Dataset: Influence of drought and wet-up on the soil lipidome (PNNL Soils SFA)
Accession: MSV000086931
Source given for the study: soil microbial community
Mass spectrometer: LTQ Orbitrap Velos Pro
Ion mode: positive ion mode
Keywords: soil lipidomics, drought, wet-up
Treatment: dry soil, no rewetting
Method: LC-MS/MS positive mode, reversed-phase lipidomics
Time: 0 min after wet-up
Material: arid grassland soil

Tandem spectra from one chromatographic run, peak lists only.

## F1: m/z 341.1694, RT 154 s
strong at m/z 209.0403, 267.0595, 273.0500, 285.0411, 323.1577.
medium at m/z 137.0058, 181.0542, 183.0051, 193.0498, 211.0352, 217.0073, 223.0820, 253.0819, 255.1039, 259.0956, 271.0929, 281.0913, 283.1364, 309.1238, 313.1722.
weak at m/z 122.9775, 197.0704, 235.1710, 237.1226, 249.1225, 295.1889, 311.1194.

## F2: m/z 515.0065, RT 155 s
strong at m/z 186.9949, 268.9977.
medium at m/z 104.9918.

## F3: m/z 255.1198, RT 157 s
strong at m/z 122.9918, 181.0303, 195.0552.
medium at m/z 137.0035, 223.0162, 237.0813.
weak at m/z 137.9680, 197.1002.

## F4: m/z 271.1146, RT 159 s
strong at m/z 197.0227.
medium at m/z 122.9669, 137.0708, 239.0659, 253.0642.
weak at m/z 125.0035, 139.0527, 181.0541, 183.0882, 189.0942, 213.1203, 225.0446.

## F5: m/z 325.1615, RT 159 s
strong at m/z 193.0336, 237.0523, 265.0868, 307.1258.
medium at m/z 179.0118, 181.0605, 183.0168, 207.0311, 209.0881, 225.0483, 243.0888, 251.0616, 267.0861, 289.1953, 293.1494, 308.1235.
weak at m/z 123.0885, 137.0927, 171.1314, 177.0905, 195.0444, 211.1134, 223.1086, 247.1364, 249.0551, 253.1477, 279.2218, 281.1446.

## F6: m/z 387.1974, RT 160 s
strong at m/z 387.2018.
medium at m/z 181.0833, 183.0624, 195.0988, 255.1199, 369.1659.
weak at m/z 123.0413, 137.0571, 138.0651, 179.1040, 195.0285, 197.0781, 245.1120, 311.0908, 313.1616, 315.0857, 318.1064, 325.1767, 351.1555.

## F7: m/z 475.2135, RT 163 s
strong at m/z 475.2143.
medium at m/z 443.1880.
weak at m/z 123.0413, 181.0833, 195.0988, 211.0939, 255.1195, 269.1355, 303.0813, 311.1470.

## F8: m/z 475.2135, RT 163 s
strong at m/z 443.1753, 457.2061.
medium at m/z 345.1000, 387.2220, 389.1858, 393.0397, 401.1773, 415.2090, 431.2797, 439.2044, 456.2948, 458.2224.
weak at m/z 195.1173, 211.0670, 253.0957, 255.1382, 269.1518, 271.0750, 311.1565, 327.1769, 329.2022, 343.1560, 391.2332, 403.1654, 413.0408, 417.2089, 429.2019, 433.2182.

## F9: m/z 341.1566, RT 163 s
strong at m/z 181.0396, 183.0387, 193.0510, 209.0382, 223.0844, 253.1103, 267.0752, 281.0573, 309.1077, 323.1622.
medium at m/z 123.0928, 136.9863, 197.0659, 211.0500, 235.0954, 237.1532, 249.0797, 255.1215, 259.1497, 283.1055, 285.1244, 295.1014, 311.2145, 313.1292.
weak at m/z 165.1532, 177.1137, 257.0812, 269.1037.

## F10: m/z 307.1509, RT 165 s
strong at m/z 247.0136, 249.0444, 289.0737.
medium at m/z 193.0528, 219.1601, 261.1630, 265.1019, 271.1226, 275.0972.
weak at m/z 179.1161, 195.0796, 207.0320, 208.9626, 233.0017, 235.1475, 237.1399, 263.1165, 279.0873, 288.1310, 290.1173.

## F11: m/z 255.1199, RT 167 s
strong at m/z 181.0832, 195.1375, 255.1199.
medium at m/z 123.0413.
weak at m/z 137.0569, 138.0649, 197.0780, 223.0937.

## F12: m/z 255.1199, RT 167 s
strong at m/z 180.9778, 195.0212.
medium at m/z 122.9372, 136.9756, 236.9731.
weak at m/z 197.0548, 209.0617, 223.0253.

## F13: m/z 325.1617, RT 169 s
strong at m/z 193.0105, 237.0452, 251.0525, 265.0679, 307.1297.
medium at m/z 123.0472, 171.1313, 179.0216, 181.0147, 183.0224, 195.1381, 207.0757, 209.0885, 211.0980, 253.1568, 267.0750, 279.1812, 289.1368, 290.2515, 293.1327, 308.2508.
weak at m/z 136.9825, 163.0981, 223.0826, 225.1074, 247.1208, 297.1039, 306.3160.

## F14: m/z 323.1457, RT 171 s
strong at m/z 263.0231, 265.0452, 291.0977, 305.1805.
medium at m/z 193.0600, 209.0894, 223.0929, 235.1629, 237.1374, 249.1181, 277.1745, 287.1171, 304.1436, 306.0733.
weak at m/z 179.0798, 180.9945, 191.0663, 221.1734, 251.0007, 279.0903, 281.1654, 295.1680.

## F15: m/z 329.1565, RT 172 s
strong at m/z 137.0023, 183.0084, 255.0664.
medium at m/z 181.0245, 197.0450, 239.0358, 311.1059.
weak at m/z 122.9928, 137.9602, 165.0855, 195.0237, 237.0711, 259.0779, 269.1447, 271.1390, 287.0967, 301.1735, 312.2009.

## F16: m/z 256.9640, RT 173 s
strong at m/z 239.1000.
medium at m/z 181.0067, 183.2122, 195.0507, 196.0684, 197.0707, 199.0444, 201.0111, 211.1711, 215.1259, 221.1132, 225.1325, 238.2150, 240.1406.
weak at m/z 99.1299, 165.1981, 169.1335, 193.1861, 213.1434, 228.1722, 229.1911.

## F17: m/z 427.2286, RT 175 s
strong at m/z 234.0584, 295.0968, 353.1841, 367.1271, 409.2162.
medium at m/z 181.1222, 195.0623, 237.0754, 255.0687, 279.1565, 297.1032, 309.1337, 339.1506, 343.1733, 369.1470, 391.2828, 395.1467, 410.1733, 427.2255.
weak at m/z 193.0446, 221.1366, 253.1201, 267.1032, 341.2320, 381.1266, 383.1793, 397.2136, 399.2425.

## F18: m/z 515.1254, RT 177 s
strong at m/z 445.0688, 497.2522.
medium at m/z 390.9971, 427.2553, 441.2493, 447.1423, 455.2097, 457.2807, 479.2736, 483.2458, 496.2898.
weak at m/z 311.0749, 325.1518, 367.1859, 383.1913, 385.2708, 439.3092, 469.3241, 471.2610, 485.2796, 498.2013.

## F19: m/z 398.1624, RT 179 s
strong at m/z 256.9638, 289.0739, 307.0841, 357.1362, 375.1468.
medium at m/z 245.0842, 263.0941, 271.0627, 300.0580, 329.1427, 330.1782, 334.1866, 366.2144, 393.1575.
weak at m/z 150.0770, 233.0128, 274.9743, 278.1612, 299.0534, 325.0936, 328.1983, 379.2289, 380.2286.

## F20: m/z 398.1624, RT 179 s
strong at m/z 357.1012.
medium at m/z 256.8935, 366.1817, 375.0695, 380.2182, 381.1803.
weak at m/z 330.1572, 379.2326.

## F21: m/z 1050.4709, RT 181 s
strong at m/z 326.9816, 431.1261, 499.0125, 585.1177, 671.2204, 1032.6210.
medium at m/z 240.9703, 345.1769, 413.2100, 517.1987, 603.2318, 669.7688, 689.3998, 756.7526, 757.3892, 775.4390, 843.2336, 861.3784, 947.2518, 990.5383, 1006.5867, 1014.4799, 1018.6217, 1031.8732, 1033.6064.
weak at m/z 732.5035, 988.6133, 1015.2296.

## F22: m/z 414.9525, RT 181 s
strong at m/z 397.2288.
medium at m/z 345.1890, 347.1789, 355.1390, 379.2369, 396.1996.
weak at m/z 257.0620, 327.1660, 329.1710, 339.1796, 357.1815, 367.2306, 369.2208, 373.1495, 398.2561.

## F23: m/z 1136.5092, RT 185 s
strong at m/z 240.9866, 327.1506, 345.0654, 412.9384, 431.1657, 498.9956, 517.1363, 584.4425, 585.2935, 603.3189, 671.1870, 689.2674, 757.1382, 843.2788, 1118.5553.
medium at m/z 497.8881, 602.5234, 670.2714, 688.3344, 755.6296, 775.3612, 842.1266, 861.4872, 929.4193, 1015.5092, 1100.7894, 1104.5376, 1119.3932.

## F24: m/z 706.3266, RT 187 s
strong at m/z 173.0804.
weak at m/z 133.0859, 155.0704.

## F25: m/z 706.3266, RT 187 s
strong at m/z 172.9621, 258.9713, 344.9947, 688.4062, 689.3733.
medium at m/z 430.9839, 687.4597.
weak at m/z 517.3085, 603.3731, 646.3369, 670.4211, 671.4573, 674.4493, 675.5523.

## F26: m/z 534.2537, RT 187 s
strong at m/z 172.9388, 258.9233, 344.9465, 516.3090, 517.2269.
medium at m/z 431.1506, 498.3658, 499.2474, 506.3040, 515.3055.
weak at m/z 435.0291, 463.2235, 474.1909, 481.2537, 502.2448.

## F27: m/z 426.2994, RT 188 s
strong at m/z 408.1874, 409.2115.
medium at m/z 270.0277, 326.1141, 366.0828, 384.2038, 385.1713, 390.1062, 391.2539.
weak at m/z 266.1175, 296.0840, 348.2055, 367.1969, 368.1908, 380.3082, 394.1768, 398.3093.

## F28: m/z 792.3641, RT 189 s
strong at m/z 173.0804.

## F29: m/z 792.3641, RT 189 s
strong at m/z 172.9949, 258.8875, 345.0431, 431.0378, 774.3995, 792.3538.
medium at m/z 344.1342, 517.0356, 603.1729, 732.3667, 775.3559.
weak at m/z 689.3932, 748.6058, 756.4297, 760.6055, 764.4821.

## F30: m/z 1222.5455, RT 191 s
strong at m/z 327.0085, 412.9947, 431.1257, 498.9797, 517.2378, 585.1004, 603.3002, 671.0611, 757.3586, 843.1086, 1204.6521.
medium at m/z 240.9630, 345.1214, 411.9741, 669.6328, 689.4434, 756.4039, 775.2792, 928.6484, 929.4877, 1178.5410.
weak at m/z 688.6964, 861.2935, 947.4850, 1161.0177, 1162.5166, 1190.7773, 1205.5353.
